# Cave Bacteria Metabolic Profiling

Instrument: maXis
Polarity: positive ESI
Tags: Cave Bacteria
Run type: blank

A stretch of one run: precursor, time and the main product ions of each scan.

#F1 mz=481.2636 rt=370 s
mz <- c(128.024, 162.972, 172.096, 206.951, 208.136, 212.971, 214.910, 239.143, 419.226, 481.262)
intensity <- c(9, 9, 13, 10, 10, 8, 10, 8, 9, 100)

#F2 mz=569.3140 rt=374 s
mz <- c(158.084, 172.100, 179.090, 196.868, 313.258, 393.302, 396.092, 540.372, 567.301, 569.314)
intensity <- c(10, 11, 8, 9, 9, 8, 9, 8, 9, 100)

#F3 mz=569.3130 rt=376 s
mz <- c(120.086, 210.117, 215.073, 325.959, 331.089, 367.178, 438.961, 485.272, 567.287, 569.314)
intensity <- c(10, 10, 10, 11, 10, 11, 10, 17, 16, 100)

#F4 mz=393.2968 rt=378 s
mz <- c(166.072, 193.152, 232.871, 240.954, 269.149, 271.047, 297.041, 315.137, 391.306, 393.299)
intensity <- c(44, 51, 38, 45, 50, 38, 46, 49, 41, 100)

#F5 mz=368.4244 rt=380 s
mz <- c(101.062, 163.015, 182.111, 197.969, 214.984, 268.290, 324.327, 325.339, 327.230, 368.422)
intensity <- c(11, 11, 11, 13, 25, 12, 39, 14, 20, 100)

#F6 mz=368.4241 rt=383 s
mz <- c(95.084, 142.163, 181.064, 196.979, 214.989, 290.906, 324.328, 325.328, 354.320, 368.422)
intensity <- c(16, 12, 11, 11, 16, 11, 34, 14, 15, 100)

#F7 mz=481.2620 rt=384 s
mz <- c(65.037, 117.060, 135.119, 156.130, 172.095, 172.120, 198.019, 254.100, 353.273, 481.262)
intensity <- c(11, 9, 9, 9, 26, 11, 9, 10, 10, 100)

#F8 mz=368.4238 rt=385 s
mz <- c(105.067, 131.090, 151.060, 183.016, 203.077, 214.982, 324.324, 325.331, 357.195, 368.425)
intensity <- c(14, 11, 9, 10, 9, 13, 32, 11, 10, 100)

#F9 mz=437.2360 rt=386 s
mz <- c(138.058, 174.166, 212.086, 220.990, 280.101, 325.217, 348.967, 385.330, 435.316, 437.235)
intensity <- c(12, 11, 18, 11, 11, 11, 11, 12, 15, 100)

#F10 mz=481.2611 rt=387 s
mz <- c(130.088, 188.022, 200.978, 210.189, 283.267, 313.209, 315.188, 387.291, 466.384, 481.261)
intensity <- c(9, 9, 9, 8, 9, 8, 8, 9, 9, 100)

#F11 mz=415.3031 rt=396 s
mz <- c(161.054, 167.034, 227.056, 247.086, 285.943, 297.275, 338.346, 342.161, 345.229, 415.302)
intensity <- c(9, 8, 9, 8, 8, 8, 8, 10, 8, 100)

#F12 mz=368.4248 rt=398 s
mz <- c(98.029, 109.101, 134.143, 144.092, 268.264, 295.282, 324.325, 325.325, 327.227, 368.424)
intensity <- c(5, 5, 6, 5, 7, 5, 38, 9, 11, 100)

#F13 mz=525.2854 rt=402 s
mz <- c(228.920, 249.313, 297.237, 323.211, 508.479, 509.515, 522.506, 522.597, 523.603, 525.287)
intensity <- c(9, 9, 9, 11, 9, 9, 13, 21, 13, 100)

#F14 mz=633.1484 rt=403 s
mz <- c(158.086, 224.059, 270.968, 283.263, 311.295, 327.226, 355.067, 356.068, 357.070, 633.152)
intensity <- c(7, 12, 11, 8, 7, 17, 8, 14, 12, 100)

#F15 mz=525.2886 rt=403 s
mz <- c(173.102, 254.100, 286.980, 363.274, 522.510, 522.594, 523.262, 523.359, 523.602, 525.288)
intensity <- c(9, 9, 8, 7, 9, 8, 7, 7, 7, 100)

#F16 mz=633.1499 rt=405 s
mz <- c(80.034, 107.086, 200.896, 223.059, 298.090, 356.066, 357.065, 393.150, 401.220, 633.151)
intensity <- c(9, 9, 9, 14, 15, 11, 10, 10, 10, 100)

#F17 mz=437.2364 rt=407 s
mz <- c(109.063, 135.119, 152.106, 158.086, 158.957, 199.958, 389.299, 435.219, 435.433, 437.236)
intensity <- c(5, 8, 6, 5, 10, 7, 6, 9, 8, 100)

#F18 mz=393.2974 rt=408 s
mz <- c(163.117, 185.900, 189.002, 287.303, 302.931, 308.146, 335.338, 345.282, 391.305, 393.300)
intensity <- c(30, 20, 20, 20, 24, 24, 20, 21, 100, 64)

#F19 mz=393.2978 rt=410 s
mz <- c(100.067, 121.105, 130.093, 135.117, 162.992, 163.076, 331.335, 349.227, 391.304, 393.297)
intensity <- c(14, 13, 13, 22, 14, 15, 14, 16, 87, 100)

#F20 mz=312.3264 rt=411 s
mz <- c(95.086, 121.064, 137.095, 172.094, 181.099, 183.953, 211.115, 217.180, 257.008, 312.326)
intensity <- c(13, 7, 9, 8, 8, 8, 8, 7, 7, 100)

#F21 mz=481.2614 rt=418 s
mz <- c(96.944, 163.142, 219.141, 329.189, 363.164, 437.260, 448.226, 461.444, 479.442, 481.263)
intensity <- c(6, 6, 6, 6, 7, 6, 6, 6, 7, 100)

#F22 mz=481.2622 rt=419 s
mz <- c(104.994, 170.100, 177.132, 187.954, 287.114, 307.264, 359.224, 478.448, 479.326, 481.262)
intensity <- c(7, 7, 7, 7, 6, 7, 6, 7, 11, 100)

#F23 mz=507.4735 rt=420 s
mz <- c(133.086, 184.890, 188.104, 190.080, 253.255, 281.250, 283.214, 335.171, 379.980, 507.474)
intensity <- c(12, 14, 12, 13, 11, 11, 11, 12, 11, 100)

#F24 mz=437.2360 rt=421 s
mz <- c(121.099, 151.995, 158.953, 183.100, 184.887, 199.956, 201.167, 221.114, 251.039, 437.237)
intensity <- c(5, 6, 11, 5, 9, 6, 6, 5, 6, 100)

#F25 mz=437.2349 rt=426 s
mz <- c(95.092, 107.092, 158.955, 160.955, 168.951, 184.889, 288.089, 393.296, 395.301, 437.236)
intensity <- c(10, 8, 15, 13, 8, 10, 10, 12, 8, 100)

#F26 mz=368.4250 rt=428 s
mz <- c(101.064, 111.042, 129.057, 184.887, 237.128, 324.327, 325.331, 334.276, 335.298, 368.425)
intensity <- c(6, 6, 6, 7, 5, 15, 6, 5, 6, 100)

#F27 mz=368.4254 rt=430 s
mz <- c(101.062, 107.090, 109.105, 113.119, 179.018, 184.889, 324.326, 325.329, 345.959, 368.426)
intensity <- c(8, 5, 6, 5, 5, 11, 28, 9, 5, 100)

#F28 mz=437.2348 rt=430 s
mz <- c(158.954, 160.954, 168.949, 184.892, 185.890, 199.954, 331.183, 434.335, 435.215, 437.234)
intensity <- c(10, 15, 7, 13, 7, 9, 9, 7, 7, 100)

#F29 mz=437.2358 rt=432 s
mz <- c(140.137, 143.932, 158.953, 176.010, 184.891, 199.960, 313.146, 375.992, 386.944, 437.235)
intensity <- c(7, 10, 12, 8, 15, 7, 7, 8, 8, 100)

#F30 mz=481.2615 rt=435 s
mz <- c(132.988, 157.091, 189.011, 218.962, 263.089, 269.087, 364.267, 383.853, 450.844, 481.262)
intensity <- c(10, 9, 9, 8, 7, 9, 10, 7, 8, 100)

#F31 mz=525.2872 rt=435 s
mz <- c(138.952, 252.868, 301.138, 319.123, 419.427, 451.118, 501.347, 522.600, 523.604, 525.287)
intensity <- c(6, 5, 5, 6, 6, 7, 6, 9, 5, 100)

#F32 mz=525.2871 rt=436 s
mz <- c(99.043, 104.990, 123.115, 310.307, 446.230, 482.797, 518.692, 522.593, 523.601, 525.288)
intensity <- c(7, 8, 8, 8, 8, 7, 8, 11, 24, 100)

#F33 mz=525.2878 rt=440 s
mz <- c(130.093, 161.135, 227.203, 274.125, 381.924, 395.839, 412.026, 439.720, 508.793, 525.287)
intensity <- c(9, 9, 10, 10, 10, 9, 13, 9, 10, 100)

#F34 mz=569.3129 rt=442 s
mz <- c(158.962, 314.710, 331.111, 339.134, 357.684, 378.927, 391.823, 411.191, 566.941, 569.316)
intensity <- c(17, 10, 11, 11, 10, 10, 10, 11, 11, 100)

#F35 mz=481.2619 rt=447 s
mz <- c(175.030, 188.142, 200.962, 227.932, 258.965, 338.776, 434.944, 479.219, 479.253, 481.263)
intensity <- c(8, 7, 8, 7, 7, 8, 7, 8, 11, 100)

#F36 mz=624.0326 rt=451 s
mz <- c(477.992, 540.007, 622.029)
intensity <- c(5, 13, 100)

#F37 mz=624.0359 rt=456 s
mz <- c(393.970, 477.990, 540.007, 622.029)
intensity <- c(5, 6, 11, 100)

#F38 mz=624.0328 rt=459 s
mz <- c(455.987, 477.990, 540.007, 558.014, 622.029)
intensity <- c(4, 5, 11, 6, 100)

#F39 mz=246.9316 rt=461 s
mz <- c(130.084, 153.895, 155.893, 168.916, 170.916, 171.906, 173.902, 186.928, 188.926, 189.915)
intensity <- c(14, 74, 18, 100, 28, 50, 17, 26, 33, 14)

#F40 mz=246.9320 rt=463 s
mz <- c(135.884, 153.895, 155.891, 168.917, 169.910, 170.915, 171.904, 173.903, 186.932, 188.930)
intensity <- c(16, 100, 44, 93, 16, 34, 90, 21, 49, 23)

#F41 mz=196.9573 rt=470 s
mz <- c(102.931, 113.945, 130.086, 130.931, 132.962, 134.957, 135.963, 136.937, 152.971, 162.952)
intensity <- c(12, 13, 12, 11, 12, 100, 13, 12, 16, 10)

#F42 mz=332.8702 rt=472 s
mz <- c(133.963, 134.957, 150.954, 172.097, 176.913, 176.951, 178.909, 178.946, 194.922, 228.879)
intensity <- c(20, 100, 19, 24, 32, 21, 38, 59, 20, 16)

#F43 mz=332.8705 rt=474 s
mz <- c(133.961, 134.957, 152.966, 163.888, 176.914, 177.950, 178.946, 196.956, 201.892, 266.878)
intensity <- c(19, 100, 26, 17, 37, 35, 62, 20, 20, 18)

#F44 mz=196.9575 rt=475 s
mz <- c(101.923, 102.930, 109.960, 119.934, 134.957, 135.958, 150.951, 150.975, 154.076, 196.955)
intensity <- c(11, 22, 17, 11, 100, 19, 12, 9, 13, 12)

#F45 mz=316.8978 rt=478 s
mz <- c(142.951, 162.975, 163.975, 180.984, 194.895, 197.013, 198.996, 238.891, 240.084, 240.984)
intensity <- c(8, 100, 11, 72, 21, 8, 25, 9, 12, 15)

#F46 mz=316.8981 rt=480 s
mz <- c(146.939, 162.974, 163.981, 172.097, 180.985, 196.893, 198.994, 230.914, 238.885, 240.987)
intensity <- c(7, 100, 8, 4, 48, 5, 7, 5, 5, 15)

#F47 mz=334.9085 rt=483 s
mz <- c(101.951, 134.957, 161.888, 176.913, 178.947, 179.965, 180.907, 196.918, 196.956, 197.975)
intensity <- c(20, 100, 20, 37, 62, 24, 32, 23, 43, 29)

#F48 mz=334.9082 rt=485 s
mz <- c(133.960, 134.958, 152.966, 176.911, 178.907, 178.947, 179.963, 180.907, 197.975, 214.924)
intensity <- c(50, 100, 38, 37, 64, 59, 36, 37, 38, 32)

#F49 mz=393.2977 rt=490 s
mz <- c(134.957, 162.974, 178.948, 180.986, 194.895, 212.904, 230.915, 238.883, 240.880, 256.896)
intensity <- c(71, 45, 67, 39, 58, 53, 32, 59, 29, 100)

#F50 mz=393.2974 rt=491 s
mz <- c(134.958, 152.966, 162.971, 178.946, 194.897, 212.908, 238.883, 256.897, 258.894, 274.903)
intensity <- c(100, 29, 26, 50, 51, 36, 34, 49, 28, 32)

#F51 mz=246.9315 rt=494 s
mz <- c(92.900, 150.951, 153.894, 155.891, 162.973, 168.917, 170.918, 171.904, 186.928, 188.923)
intensity <- c(17, 15, 72, 21, 15, 100, 18, 29, 59, 17)

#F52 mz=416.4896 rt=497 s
mz <- c(130.090, 134.958, 137.924, 146.949, 152.948, 162.975, 170.960, 196.959, 247.934, 379.233)
intensity <- c(16, 42, 32, 18, 100, 26, 33, 18, 17, 17)

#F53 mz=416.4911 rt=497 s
mz <- c(134.955, 152.947, 153.949, 170.958, 172.098, 180.989, 219.019, 270.184, 313.202, 331.217)
intensity <- c(16, 100, 18, 20, 20, 18, 18, 18, 18, 23)

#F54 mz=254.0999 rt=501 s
mz <- c(132.962, 133.963, 134.957, 150.953, 150.974, 152.968, 163.886, 176.913, 178.945, 196.957)
intensity <- c(13, 8, 100, 5, 6, 17, 6, 7, 13, 10)

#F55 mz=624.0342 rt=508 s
mz <- c(475.993, 477.989, 540.006, 558.018, 622.029)
intensity <- c(4, 8, 15, 4, 100)

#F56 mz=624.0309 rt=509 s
mz <- c(477.988, 540.005, 558.015, 622.029)
intensity <- c(8, 13, 5, 100)

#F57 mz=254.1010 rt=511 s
mz <- c(132.961, 133.961, 134.957, 150.951, 150.969, 152.967, 176.912, 178.913, 178.945, 196.959)
intensity <- c(15, 9, 100, 22, 5, 18, 6, 6, 14, 7)

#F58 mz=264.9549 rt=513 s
mz <- c(142.951, 144.948, 145.954, 150.953, 158.953, 167.948, 176.115, 186.943, 188.939, 202.977)
intensity <- c(100, 57, 8, 12, 11, 9, 8, 22, 8, 8)

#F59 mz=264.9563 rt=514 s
mz <- c(136.929, 142.952, 144.947, 145.949, 158.955, 160.954, 186.941, 188.941, 204.967, 218.959)
intensity <- c(16, 100, 70, 12, 37, 30, 16, 21, 14, 12)

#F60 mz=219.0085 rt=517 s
mz <- c(88.909, 101.066, 102.932, 114.987, 118.925, 134.958, 140.994, 150.952, 152.965, 161.005)
intensity <- c(7, 7, 13, 8, 9, 100, 9, 10, 10, 10)

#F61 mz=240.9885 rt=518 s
mz <- c(84.962, 128.141, 134.957, 134.981, 159.067, 162.974, 164.969, 173.061, 180.985, 198.998)
intensity <- c(9, 9, 19, 25, 12, 100, 11, 8, 18, 9)

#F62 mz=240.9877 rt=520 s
mz <- c(133.105, 134.978, 150.953, 155.996, 162.975, 164.971, 175.949, 179.958, 180.985, 198.995)
intensity <- c(12, 27, 21, 13, 80, 20, 13, 12, 100, 23)

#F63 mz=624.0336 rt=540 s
mz <- c(477.989, 540.005, 558.017, 622.029)
intensity <- c(6, 14, 5, 100)

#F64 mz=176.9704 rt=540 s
mz <- c(101.005, 102.954, 107.006, 109.002, 116.007, 117.002, 118.001, 125.011, 137.003, 146.009)
intensity <- c(39, 35, 29, 24, 100, 30, 26, 26, 25, 40)

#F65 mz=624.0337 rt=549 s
mz <- c(477.989, 540.005, 558.015, 622.028)
intensity <- c(6, 13, 5, 100)

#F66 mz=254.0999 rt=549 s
mz <- c(119.932, 132.940, 132.963, 133.960, 134.957, 150.955, 152.969, 161.887, 172.097, 176.950)
intensity <- c(15, 11, 13, 21, 100, 13, 12, 10, 12, 17)

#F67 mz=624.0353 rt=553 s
mz <- c(393.971, 477.989, 540.004, 622.028)
intensity <- c(4, 6, 12, 100)

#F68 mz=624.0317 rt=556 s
mz <- c(393.971, 477.989, 540.006, 558.016, 622.028)
intensity <- c(6, 6, 14, 5, 100)

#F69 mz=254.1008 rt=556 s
mz <- c(133.958, 134.957, 150.951, 152.969, 155.974, 159.883, 161.888, 178.944, 196.955, 214.039)
intensity <- c(14, 100, 15, 15, 9, 10, 12, 14, 9, 9)

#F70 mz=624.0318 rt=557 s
mz <- c(477.990, 540.004, 558.016, 622.029)
intensity <- c(6, 13, 6, 100)

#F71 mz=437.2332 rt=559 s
mz <- c(110.070, 152.946, 170.956, 172.097, 180.987, 222.894, 262.866, 296.879, 299.364, 437.235)
intensity <- c(10, 9, 17, 6, 9, 7, 6, 6, 6, 100)

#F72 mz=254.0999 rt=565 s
mz <- c(90.079, 132.962, 134.957, 158.958, 163.884, 172.099, 176.955, 178.946, 195.957, 198.156)
intensity <- c(11, 27, 100, 13, 21, 28, 11, 22, 11, 11)

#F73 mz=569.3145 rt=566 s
mz <- c(166.988, 171.115, 213.127, 228.872, 245.125, 295.863, 338.867, 359.778, 567.798, 569.315)
intensity <- c(3, 3, 3, 3, 3, 3, 3, 3, 3, 100)

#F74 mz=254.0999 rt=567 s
mz <- c(132.964, 134.957, 152.968, 161.894, 163.886, 166.083, 171.108, 172.097, 178.917, 194.921)
intensity <- c(12, 100, 16, 14, 18, 11, 11, 31, 11, 11)

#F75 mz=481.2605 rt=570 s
mz <- c(159.092, 178.917, 216.975, 225.087, 226.156, 263.076, 341.224, 373.813, 418.906, 481.262)
intensity <- c(13, 19, 12, 11, 11, 11, 19, 11, 11, 100)

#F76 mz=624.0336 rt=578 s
mz <- c(393.970, 475.992, 477.988, 540.006, 558.015, 622.029)
intensity <- c(5, 5, 5, 15, 4, 100)

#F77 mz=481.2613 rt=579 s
mz <- c(120.086, 150.953, 184.092, 189.005, 212.982, 253.135, 315.173, 341.225, 359.240, 481.261)
intensity <- c(12, 13, 14, 11, 14, 11, 12, 17, 13, 100)

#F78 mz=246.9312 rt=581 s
mz <- c(153.896, 155.891, 163.897, 168.920, 170.914, 171.906, 173.900, 180.984, 186.929, 188.928)
intensity <- c(71, 26, 17, 100, 28, 41, 19, 22, 25, 27)

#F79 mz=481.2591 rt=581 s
mz <- c(184.107, 192.965, 232.911, 244.895, 260.891, 277.059, 341.237, 359.069, 426.150, 481.258)
intensity <- c(9, 8, 8, 10, 11, 10, 10, 8, 8, 100)

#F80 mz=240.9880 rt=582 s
mz <- c(74.947, 105.045, 111.046, 116.970, 134.975, 162.974, 167.081, 171.977, 180.985, 212.107)
intensity <- c(12, 10, 11, 10, 19, 100, 10, 12, 25, 10)

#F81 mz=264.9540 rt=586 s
mz <- c(142.952, 144.949, 145.948, 158.954, 176.044, 179.122, 186.942, 188.937, 204.950, 232.101)
intensity <- c(100, 47, 10, 16, 11, 10, 15, 10, 12, 10)

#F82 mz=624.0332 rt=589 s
mz <- c(393.974, 477.990, 540.005, 558.016, 622.029)
intensity <- c(6, 6, 14, 6, 100)

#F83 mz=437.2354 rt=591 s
mz <- c(113.119, 129.104, 152.948, 162.974, 168.082, 170.963, 196.099, 197.022, 204.888, 437.235)
intensity <- c(13, 12, 27, 20, 12, 15, 11, 10, 15, 100)

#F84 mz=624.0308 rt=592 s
mz <- c(393.972, 413.978, 475.992, 477.990, 540.006, 558.016, 622.029)
intensity <- c(5, 4, 4, 7, 16, 5, 100)

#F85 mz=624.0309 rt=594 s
mz <- c(393.970, 477.989, 540.005, 622.029)
intensity <- c(4, 7, 11, 100)

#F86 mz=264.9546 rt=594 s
mz <- c(127.928, 133.066, 142.952, 144.948, 155.984, 160.960, 186.941, 204.948, 216.978, 226.003)
intensity <- c(16, 12, 100, 37, 15, 18, 38, 19, 15, 13)

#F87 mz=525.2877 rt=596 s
mz <- c(152.076, 168.076, 224.917, 241.971, 246.156, 248.971, 256.893, 328.948, 340.219, 525.287)
intensity <- c(12, 10, 8, 8, 15, 8, 9, 10, 9, 100)

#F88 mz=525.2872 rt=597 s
mz <- c(173.105, 203.026, 223.994, 240.988, 296.254, 327.166, 336.260, 377.895, 523.298, 525.285)
intensity <- c(10, 16, 10, 9, 9, 11, 10, 9, 9, 100)

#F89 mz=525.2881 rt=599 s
mz <- c(149.091, 155.030, 167.006, 172.095, 188.964, 234.171, 247.158, 295.081, 373.126, 525.286)
intensity <- c(8, 8, 8, 16, 7, 9, 9, 8, 9, 100)

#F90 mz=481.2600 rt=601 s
mz <- c(118.077, 150.953, 172.097, 232.019, 241.111, 273.116, 315.175, 317.105, 400.878, 481.260)
intensity <- c(12, 12, 25, 12, 11, 14, 15, 12, 12, 100)

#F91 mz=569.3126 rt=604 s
mz <- c(50.918, 159.969, 172.095, 186.111, 237.064, 292.056, 410.462, 441.986, 454.108, 569.311)
intensity <- c(13, 12, 14, 12, 12, 16, 14, 13, 14, 100)

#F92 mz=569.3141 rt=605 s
mz <- c(68.905, 147.114, 254.097, 318.956, 354.968, 374.309, 436.138, 479.757, 525.322, 569.315)
intensity <- c(14, 13, 13, 13, 13, 16, 13, 13, 13, 100)

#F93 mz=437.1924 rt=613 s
mz <- c(130.108, 229.116, 243.941, 247.124, 251.159, 252.920, 266.225, 289.098, 303.111, 435.267)
intensity <- c(72, 62, 55, 54, 60, 54, 54, 60, 61, 100)

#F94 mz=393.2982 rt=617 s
mz <- c(120.043, 127.079, 134.960, 136.958, 149.023, 169.011, 172.111, 174.014, 251.036, 327.159)
intensity <- c(86, 99, 89, 94, 90, 86, 86, 100, 100, 94)

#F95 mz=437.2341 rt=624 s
mz <- c(126.093, 209.070, 229.923, 294.010, 345.227, 387.194, 405.312, 417.211, 419.385, 437.238)
intensity <- c(8, 8, 8, 9, 8, 8, 9, 8, 9, 100)

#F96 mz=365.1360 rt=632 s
mz <- c(109.063, 153.073, 158.079, 174.993, 191.107, 214.987, 240.236, 303.270, 321.866, 365.133)
intensity <- c(35, 33, 36, 34, 35, 34, 34, 42, 33, 100)

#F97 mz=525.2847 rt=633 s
mz <- c(142.159, 149.098, 156.951, 197.035, 275.110, 373.253, 444.309, 467.179, 483.303, 525.287)
intensity <- c(9, 8, 8, 9, 8, 8, 8, 8, 10, 100)

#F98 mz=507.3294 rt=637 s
mz <- c(238.105, 254.098, 323.103, 337.129, 410.281, 414.248, 436.255, 487.284, 505.371, 507.328)
intensity <- c(5, 7, 5, 6, 5, 6, 5, 6, 7, 100)

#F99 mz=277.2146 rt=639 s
mz <- c(121.029, 149.024, 150.026, 156.899, 214.010)
intensity <- c(15, 100, 10, 4, 5)

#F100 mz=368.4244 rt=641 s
mz <- c(119.056, 128.146, 138.079, 147.116, 268.261, 324.327, 324.364, 327.223, 328.240, 368.424)
intensity <- c(7, 7, 6, 6, 7, 25, 8, 14, 8, 100)

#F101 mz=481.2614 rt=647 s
mz <- c(172.099, 224.139, 226.951, 252.076, 255.236, 343.222, 344.238, 360.200, 479.249, 481.261)
intensity <- c(8, 6, 6, 8, 8, 7, 6, 6, 10, 100)

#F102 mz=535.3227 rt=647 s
mz <- c(197.052, 256.250, 282.278, 339.164, 371.174, 449.224, 532.394, 532.475, 533.364, 535.324)
intensity <- c(12, 12, 22, 13, 12, 14, 12, 16, 21, 100)

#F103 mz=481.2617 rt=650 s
mz <- c(172.095, 177.167, 190.775, 252.872, 323.230, 343.223, 361.197, 417.386, 479.326, 481.261)
intensity <- c(7, 8, 8, 6, 6, 9, 7, 6, 15, 100)

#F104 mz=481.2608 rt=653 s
mz <- c(172.095, 184.982, 185.114, 293.226, 343.217, 403.061, 433.331, 478.447, 479.333, 481.263)
intensity <- c(7, 7, 6, 6, 6, 6, 6, 8, 7, 100)

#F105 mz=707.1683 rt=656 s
mz <- c(225.063, 266.990, 283.055, 285.014, 356.067, 360.028, 371.105, 374.105, 705.484, 707.169)
intensity <- c(5, 5, 4, 5, 15, 6, 5, 5, 6, 100)

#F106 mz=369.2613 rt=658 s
mz <- c(74.910, 111.048, 112.046, 129.051, 180.952, 184.894, 324.326, 325.326, 366.943, 369.261)
intensity <- c(20, 19, 24, 32, 21, 40, 53, 50, 24, 100)

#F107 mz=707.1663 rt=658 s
mz <- c(184.892, 212.095, 223.063, 224.058, 268.028, 283.170, 357.066, 441.318, 705.486, 707.167)
intensity <- c(9, 10, 10, 9, 9, 9, 21, 9, 13, 100)

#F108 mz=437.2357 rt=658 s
mz <- c(123.084, 156.014, 162.912, 267.261, 361.110, 377.342, 411.990, 435.224, 435.315, 437.234)
intensity <- c(9, 9, 10, 7, 7, 8, 8, 9, 10, 100)

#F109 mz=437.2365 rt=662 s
mz <- c(158.952, 162.014, 175.059, 184.889, 199.955, 252.879, 391.281, 434.332, 435.216, 437.235)
intensity <- c(10, 6, 6, 6, 8, 10, 6, 6, 8, 100)

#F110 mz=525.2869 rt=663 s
mz <- c(200.066, 222.906, 249.254, 252.875, 495.847, 522.593, 523.273, 523.360, 523.598, 525.289)
intensity <- c(7, 7, 7, 10, 7, 19, 11, 6, 13, 100)

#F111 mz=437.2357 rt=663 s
mz <- c(115.966, 135.119, 167.137, 177.000, 184.896, 260.137, 435.220, 435.263, 435.300, 437.235)
intensity <- c(11, 9, 9, 8, 13, 9, 10, 11, 9, 100)

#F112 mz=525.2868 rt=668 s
mz <- c(198.960, 242.103, 252.878, 316.196, 522.506, 522.597, 523.277, 523.362, 523.605, 525.289)
intensity <- c(9, 10, 8, 10, 12, 28, 17, 10, 14, 100)

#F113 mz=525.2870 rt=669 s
mz <- c(134.086, 162.085, 167.150, 304.219, 507.421, 507.468, 522.595, 523.281, 523.598, 525.286)
intensity <- c(7, 7, 8, 8, 11, 8, 22, 10, 11, 100)

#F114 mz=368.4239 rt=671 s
mz <- c(121.103, 129.054, 145.902, 147.112, 162.957, 301.186, 324.329, 333.263, 351.139, 368.425)
intensity <- c(7, 6, 6, 6, 6, 6, 18, 8, 6, 100)

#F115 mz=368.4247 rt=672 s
mz <- c(100.079, 107.086, 184.892, 278.341, 303.866, 322.297, 324.274, 324.328, 332.048, 368.424)
intensity <- c(6, 6, 11, 7, 7, 6, 7, 9, 6, 100)

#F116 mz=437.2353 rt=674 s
mz <- c(105.071, 150.041, 158.956, 160.953, 161.031, 184.888, 219.118, 304.122, 419.382, 437.235)
intensity <- c(8, 8, 19, 16, 8, 20, 8, 8, 13, 100)

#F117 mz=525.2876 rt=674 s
mz <- c(110.102, 139.057, 185.115, 249.109, 254.243, 389.226, 484.987, 522.595, 523.330, 525.287)
intensity <- c(11, 11, 21, 10, 10, 11, 10, 14, 14, 100)

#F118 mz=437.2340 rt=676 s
mz <- c(147.117, 158.953, 174.992, 177.138, 185.013, 185.890, 235.914, 326.307, 392.299, 437.236)
intensity <- c(7, 13, 7, 9, 9, 9, 7, 7, 7, 100)
